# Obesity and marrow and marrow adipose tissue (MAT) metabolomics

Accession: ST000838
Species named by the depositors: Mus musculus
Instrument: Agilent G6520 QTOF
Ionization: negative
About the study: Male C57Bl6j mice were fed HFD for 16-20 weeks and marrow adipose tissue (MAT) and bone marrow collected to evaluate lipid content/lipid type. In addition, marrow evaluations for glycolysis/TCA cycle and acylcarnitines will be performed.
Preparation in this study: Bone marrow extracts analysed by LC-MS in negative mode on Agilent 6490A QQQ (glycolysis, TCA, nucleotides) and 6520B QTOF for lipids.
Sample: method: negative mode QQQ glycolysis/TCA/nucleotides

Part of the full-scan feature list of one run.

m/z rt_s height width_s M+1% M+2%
291.102 9 9.7e2 19 - -
331.103 9 9.0e2 10 - -
313.910 10 1.3e3 99 - -
276.053 12 1.2e3 22 - -
250.043 12 1.1e3 31 - -
299.207 12 8.7e2 7 - -
297.825 12 8.7e2 73 - -
446.240 13 8.6e2 21 - -
727.359 13 8.2e2 17 - -
473.268 13 7.9e2 8 - -
193.055 14 1.4e3 11 - -
463.276 14 7.6e2 5 - -
445.237 15 8.8e2 10 - -
297.031 16 9.9e2 34 - -
440.876 16 8.4e2 76 - -
171.136 18 8.8e2 10 - -
317.095 18 8.5e2 42 - -
263.056 20 1.5e3 22 - -
249.114 23 1.3e3 9 - -
194.912 23 1.2e3 11 - -
293.181 23 8.3e2 9 - -
260.920 25 7.9e2 8 - -
474.257 27 9.0e2 14 - -
341.037 30 1.1e3 4 - -
445.230 31 9.3e2 24 - -
331.925 31 8.9e2 7 - -
463.268 31 7.9e2 11 - -
199.805 32 9.1e2 21 - -
434.972 32 7.6e2 43 - -
194.914 33 1.5e3 24 - -
230.918 34 8.7e2 56 - -
331.923 38 8.6e2 21 - -
253.022 39 1.3e3 24 - -
257.821 39 1.3e3 26 - -
472.248 39 1.2e3 41 - -
430.976 39 8.8e2 32 - -
444.976 39 8.4e2 50 - -
337.902 41 1.5e3 70 - -
209.068 41 1.3e3 41 - -
341.035 43 1.2e3 48 - -
276.051 44 1.1e3 18 - -
250.044 45 1.1e3 16 - -
331.099 45 9.5e2 12 - -
365.032 45 7.7e2 29 - -
291.100 46 8.5e2 28 - -
463.270 46 7.9e2 32 - -
486.255 47 1.2e3 71 - -
250.982 48 1.3e3 24 - -
517.281 48 8.9e2 29 - -
270.900 48 8.4e2 15 - -
488.273 49 1.1e3 36 - -
421.228 50 1.3e3 66 - -
263.056 50 1.2e3 20 - -
515.283 50 1.2e3 28 - -
503.275 54 1.4e3 32 53 -
233.042 54 1.3e3 20 - -
171.139 54 1.2e3 81 - -
502.264 54 7.7e2 10 - -
433.291 55 8.4e2 24 - -
233.046 56 1.4e3 26 - -
365.894 56 7.8e2 35 - -
260.920 57 1.1e3 56 - -
527.278 57 8.0e2 48 - -
326.024 58 9.9e2 60 - -
253.219 58 8.5e2 87 - -
446.239 58 8.3e2 28 - -
360.142 58 8.0e2 15 - -
530.308 58 7.7e2 18 - -
458.229 59 8.6e2 9 - -
280.986 59 8.1e2 37 - -
249.976 60 1.6e3 64 - -
461.274 60 1.4e3 22 - -
193.056 60 1.3e3 88 - -
241.219 61 1.3e3 83 - -
444.242 61 1.0e3 22 - -
293.893 61 8.0e2 17 - -
325.185 62 1.1e3 24 - -
513.290 62 8.0e2 27 - -
317.096 62 7.7e2 7 - -
259.923 64 1.2e3 50 - -
209.066 64 1.2e3 28 - -
250.984 64 1.0e3 4 - -
128.033 64 1.0e3 5 - -
250.042 64 9.6e2 16 - -
276.053 65 1.2e3 41 - -
156.948 65 8.5e2 31 - -
396.868 69 1.4e3 25 - -
128.035 69 8.1e2 33 - -
415.182 69 7.9e2 39 - -
338.900 70 8.7e2 24 - -
211.932 71 1.0e3 9 - -
209.069 71 9.7e2 7 - -
289.105 72 7.8e2 10 - -
194.908 73 1.6e3 18 - -
250.981 73 9.4e2 8 - -
624.323 73 8.2e2 74 38 -
587.349 74 8.4e2 14 - -
330.974 75 1.4e3 14 - -
263.056 75 1.1e3 8 - -
291.096 75 8.4e2 6 - -
230.988 75 8.4e2 49 - -
297.028 76 8.3e2 10 - -
329.928 77 7.6e2 16 - -
227.203 78 1.6e3 70 - -
265.148 78 9.9e2 69 - -
250.984 79 9.0e2 12 - -
311.172 81 1.2e3 21 - -
194.911 83 1.3e3 14 - -
289.914 83 8.6e2 17 - -
227.204 84 1.4e3 4 - -
829.399 87 7.6e2 7 - -
461.265 88 1.0e3 5 - -
371.069 88 9.5e2 8 - -
769.383 88 9.4e2 10 56 -
847.401 88 7.7e2 10 - -
227.202 89 1.4e3 9 - -
733.339 89 1.2e3 11 - -
417.324 89 1.1e3 4 - -
637.322 89 9.0e2 4 - -
845.403 89 9.0e2 11 - -
807.371 89 8.0e2 8 - -
297.042 89 7.7e2 6 - -
725.346 89 7.6e2 8 - -
659.305 90 1.7e3 9 35 -
655.314 90 1.6e3 7 - -
581.279 90 1.6e3 7 - -
643.306 90 1.5e3 8 - -
627.293 90 1.4e3 8 - -
805.370 90 1.2e3 5 - -
765.350 90 1.2e3 8 53 -
693.319 90 1.0e3 4 - -
113.062 90 9.4e2 6 - -
735.355 90 9.4e2 8 - -
703.327 90 8.5e2 8 - -
683.331 90 8.5e2 6 - -
785.378 90 8.0e2 12 - -
667.314 90 7.6e2 8 - -
555.251 91 1.4e3 6 - -
493.233 91 1.3e3 9 - -
699.345 91 1.2e3 8 - -
669.319 91 1.0e3 12 - -
653.329 91 9.8e2 8 - -
171.103 91 8.1e2 30 - -
833.382 91 7.6e2 11 - -
511.244 92 1.4e3 7 - -
587.272 92 1.2e3 5 - -
573.248 92 1.1e3 6 - -
705.331 92 9.9e2 9 - -
579.300 92 9.3e2 8 - -
462.262 92 7.6e2 10 - -
134.894 93 1.6e3 33 - -
631.287 93 1.3e3 8 - -
297.823 94 8.7e2 9 - -
235.000 94 8.7e2 12 - -
196.997 94 8.6e2 11 - -
132.869 95 1.6e3 16 - -
318.149 95 9.6e2 8 - -
359.109 95 9.5e2 8 - -
262.072 95 9.4e2 8 - -
646.322 95 7.8e2 8 - -
444.977 95 7.6e2 17 - -
291.101 96 1.3e3 13 - -
457.193 96 1.2e3 6 - -
367.068 96 1.1e3 6 - -
275.055 96 1.1e3 9 - -
705.342 96 1.0e3 6 - -
334.143 96 9.8e2 11 - -
677.340 96 8.5e2 8 - -
767.369 96 7.9e2 7 - -
605.336 97 1.7e3 8 - -
263.058 97 1.6e3 17 - -
259.924 97 1.5e3 9 - -
698.349 97 1.1e3 8 - -
409.174 97 8.9e2 7 - -
285.048 97 8.1e2 31 - -
346.880 97 7.6e2 10 - -
297.032 98 1.7e3 6 - -
372.140 98 1.6e3 14 - -
360.144 98 1.4e3 10 - -
789.365 98 1.3e3 14 - -
512.266 98 1.1e3 9 - -
674.344 98 1.1e3 9 - -
343.114 98 1.0e3 5 - -
319.094 98 1.0e3 8 - -
331.923 98 8.8e2 13 - -
192.071 98 8.6e2 10 - -
625.290 98 8.4e2 4 - -
386.153 98 7.8e2 9 - -
772.378 98 7.7e2 6 - -
475.277 99 1.7e3 9 - -
460.237 99 1.6e3 23 - -
518.281 99 1.6e3 12 - -
403.000 99 1.4e3 9 - -
195.035 99 1.3e3 16 - -
448.254 99 1.1e3 12 - -
212.931 99 1.1e3 19 - -
260.922 99 1.1e3 11 - -
459.307 99 1.0e3 9 - -
318.071 99 1.0e3 9 - -
358.160 99 9.8e2 15 - -
